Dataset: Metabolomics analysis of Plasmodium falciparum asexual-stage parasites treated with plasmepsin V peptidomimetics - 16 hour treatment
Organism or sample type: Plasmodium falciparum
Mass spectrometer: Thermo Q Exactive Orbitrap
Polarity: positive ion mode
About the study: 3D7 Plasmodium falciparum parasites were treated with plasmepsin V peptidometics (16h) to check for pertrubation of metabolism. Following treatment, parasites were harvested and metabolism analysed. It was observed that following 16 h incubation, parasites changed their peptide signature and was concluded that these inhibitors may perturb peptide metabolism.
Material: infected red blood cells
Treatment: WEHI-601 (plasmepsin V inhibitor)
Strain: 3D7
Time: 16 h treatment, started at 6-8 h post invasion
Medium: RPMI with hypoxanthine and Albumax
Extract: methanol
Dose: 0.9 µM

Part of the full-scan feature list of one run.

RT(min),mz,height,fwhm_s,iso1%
14.13,340.301,1.4e5,38,-
14.13,373.234,6.5e4,8,-
14.15,615.173,3.3e5,8,-
14.15,422.105,3.0e5,14,-
14.15,386.000,2.2e5,10,-
14.15,731.038,2.0e5,6,-
14.15,788.977,1.6e5,12,-
14.15,115.050,1.4e5,12,-
14.15,300.204,7.8e4,6,-
14.15,675.109,6.2e4,8,-
14.17,349.264,2.4e5,22,-
14.17,405.984,2.1e5,15,-
14.17,519.178,1.8e5,5,-
14.17,810.578,1.6e5,7,-
14.18,439.160,2.7e5,10,-
14.18,766.993,2.0e5,9,-
14.18,114.893,1.6e5,6,-
14.18,804.955,6.9e4,6,-
14.20,495.891,2.8e5,14,-
14.21,584.412,2.6e5,7,-
14.21,497.888,1.8e5,8,-
14.23,262.050,1.7e5,15,-
14.23,413.790,1.6e5,6,-
14.23,349.765,8.5e4,13,-
14.24,423.956,2.5e5,7,-
14.24,118.086,1.9e5,7,-
14.24,90.052,9.7e4,14,-
14.26,170.032,2.7e5,14,-
14.26,571.820,7.8e4,14,-
14.27,184.102,2.2e5,5,-
14.27,285.240,8.2e4,11,-
14.29,227.677,2.5e5,11,-
14.29,184.088,1.8e5,14,-
14.29,158.021,1.2e5,10,-
14.29,253.111,1.1e5,10,-
14.31,157.074,2.1e5,22,-
14.31,244.201,1.7e5,17,-
14.31,195.977,1.6e5,8,-
14.32,100.112,1.2e5,8,-
14.34,94.929,2.6e5,7,-
14.35,259.985,2.0e5,9,-
14.35,340.181,1.3e5,8,-
14.35,400.244,1.0e5,10,-
14.35,185.069,9.4e4,14,-
14.35,206.055,8.4e4,9,-
14.35,452.358,4.3e4,11,-
14.37,231.988,4.9e4,11,-
14.38,351.249,8.9e4,5,-
14.38,364.117,8.6e4,10,-
14.40,237.108,1.3e5,9,-
14.40,160.181,1.0e5,7,-
14.42,340.216,1.3e5,10,-
14.42,195.036,1.1e5,11,-
14.42,100.112,1.1e5,9,-
14.42,184.137,7.0e4,12,-
14.43,306.129,1.3e5,10,-
14.43,263.087,9.8e4,7,-
14.43,470.143,8.4e4,10,-
14.43,189.123,8.3e4,10,-
14.43,384.149,7.4e4,11,-
14.43,373.233,7.2e4,13,-
14.43,498.401,5.8e4,9,-
14.45,245.186,7.1e4,21,-
14.45,329.005,5.1e4,5,-
14.48,343.306,1.2e5,16,-
14.48,160.901,1.0e5,18,-
14.48,342.265,6.7e4,8,-
14.48,215.094,5.0e4,22,-
14.50,268.084,7.8e4,11,-
14.50,245.954,7.7e4,7,-
14.50,268.104,7.5e4,8,-
14.51,249.108,3.1e5,13,-
14.51,617.178,1.6e5,9,-
14.51,684.803,1.2e5,13,-
14.51,187.020,1.1e5,12,-
14.51,215.618,1.0e5,8,-
14.51,301.920,7.6e4,10,-
14.51,247.166,7.1e4,14,-
14.51,195.065,3.6e4,6,-
14.53,148.048,2.6e5,11,-
14.53,263.926,1.3e5,16,-
14.53,371.025,8.8e4,9,-
14.53,207.998,5.3e4,10,-
14.54,408.980,3.1e5,11,-
14.54,484.892,1.8e5,14,-
14.54,149.058,1.5e5,13,-
14.54,361.884,1.4e5,11,-
14.54,669.900,1.0e5,10,-
14.54,384.114,7.3e4,7,-
14.54,309.058,6.5e4,6,-
14.56,274.103,2.5e5,13,-
14.56,188.014,1.8e5,9,-
14.56,784.758,9.4e4,14,-
14.56,151.096,8.4e4,14,-
14.56,146.165,8.4e4,5,-
14.56,101.071,8.0e4,4,-
14.56,686.802,6.7e4,9,-
14.56,361.100,4.0e4,6,-
14.56,351.068,3.9e4,16,-
14.56,194.084,3.9e4,17,-
14.56,709.854,3.7e4,11,-
14.56,150.027,3.7e4,16,-
14.56,173.081,3.5e4,14,-
14.56,131.034,3.4e4,10,-
14.57,180.086,1.5e5,4,-
14.57,631.945,1.5e5,9,-
14.57,167.034,1.2e5,15,-
14.57,323.144,1.2e5,9,-
14.57,100.112,1.1e5,8,-
14.57,209.069,9.4e4,6,-
14.57,212.074,9.0e4,10,-
14.57,284.222,3.7e4,4,-
14.59,94.929,3.2e5,10,-
14.59,148.070,1.6e5,10,-
14.59,171.149,1.0e5,14,-
14.59,584.848,9.8e4,12,-
14.59,235.117,9.8e4,7,-
14.59,229.181,8.7e4,16,-
14.59,671.899,7.4e4,9,-
14.59,410.978,7.0e4,8,-
14.59,401.838,3.7e4,6,-
14.61,317.894,2.3e5,17,-
14.61,130.063,1.5e5,14,-
14.61,148.044,1.5e5,11,-
14.61,486.891,1.2e5,11,-
14.61,707.856,1.0e5,7,-
14.61,461.840,9.8e4,15,-
14.61,148.011,9.4e4,10,-
14.61,212.128,8.9e4,9,-
14.61,148.106,8.7e4,10,-
14.61,392.287,7.6e4,8,-
14.61,145.097,3.2e4,7,-
14.62,148.039,2.1e5,10,-
14.62,252.144,1.0e5,9,-
14.62,319.892,7.9e4,9,-
14.62,807.811,7.9e4,9,-
14.62,815.697,7.7e4,25,-
14.64,335.063,2.2e5,13,-
14.64,285.240,1.1e5,7,-
14.64,221.024,1.0e5,13,-
14.64,761.706,9.8e4,5,-
14.64,357.282,8.1e4,10,-
14.64,453.377,4.7e4,9,-
14.65,130.039,1.6e5,8,-
14.65,310.113,1.1e5,13,-
14.65,561.796,9.1e4,10,-
14.65,786.757,7.4e4,8,-
14.65,340.225,7.4e4,4,-
14.65,463.837,4.0e4,5,-
14.65,679.570,3.9e4,6,-
14.67,343.306,1.2e5,8,-
14.67,413.790,8.0e4,19,-
14.69,300.204,7.1e4,13,-
14.69,131.117,3.9e4,22,-
14.70,132.054,2.1e5,17,-
14.70,663.751,1.1e5,8,-
14.70,222.112,3.7e4,18,-
14.70,327.008,3.5e4,18,-
14.72,130.069,1.4e5,13,-
14.72,147.046,1.4e5,6,-
14.72,661.751,1.3e5,10,-
14.72,209.165,1.2e5,75,-
14.72,251.164,9.0e4,8,-
14.73,130.066,2.6e5,16,-
14.73,130.030,2.5e5,7,-
14.73,422.900,1.4e5,5,-
14.73,340.302,1.3e5,9,-
14.73,130.071,9.5e4,7,-
14.75,264.119,4.4e4,11,-
14.75,599.401,4.2e4,7,-
14.75,190.119,3.8e4,9,-
14.76,167.022,2.6e5,17,-
14.76,234.133,2.0e5,361,-
14.76,131.047,1.4e5,9,-
14.76,293.145,1.4e5,9,-
14.76,340.216,1.4e5,15,-
14.76,168.005,9.9e4,15,-
14.76,176.868,5.9e4,29,-
14.78,85.048,1.0e5,5,-
14.80,104.070,2.6e5,6,-
14.80,260.944,1.8e5,12,-
14.80,360.899,1.0e5,8,-
14.80,171.076,1.0e5,10,-
14.80,224.986,9.1e4,14,-
14.80,434.075,5.1e4,14,-
14.81,456.352,1.1e5,8,-
14.81,130.086,1.0e5,12,-
14.81,151.032,4.2e4,12,-
14.83,331.755,1.7e5,12,-
14.83,177.127,1.7e5,496,-
14.83,358.164,1.3e5,13,-
14.83,492.301,1.3e5,10,-
14.83,349.766,9.8e4,19,-
14.84,147.032,2.8e5,10,-
14.84,147.049,2.8e5,5,-
14.84,409.154,1.6e5,14,-
14.84,192.138,1.2e5,5,-
14.84,489.115,9.4e4,13,-
14.84,300.204,9.3e4,6,-
14.84,88.076,4.9e4,8,-
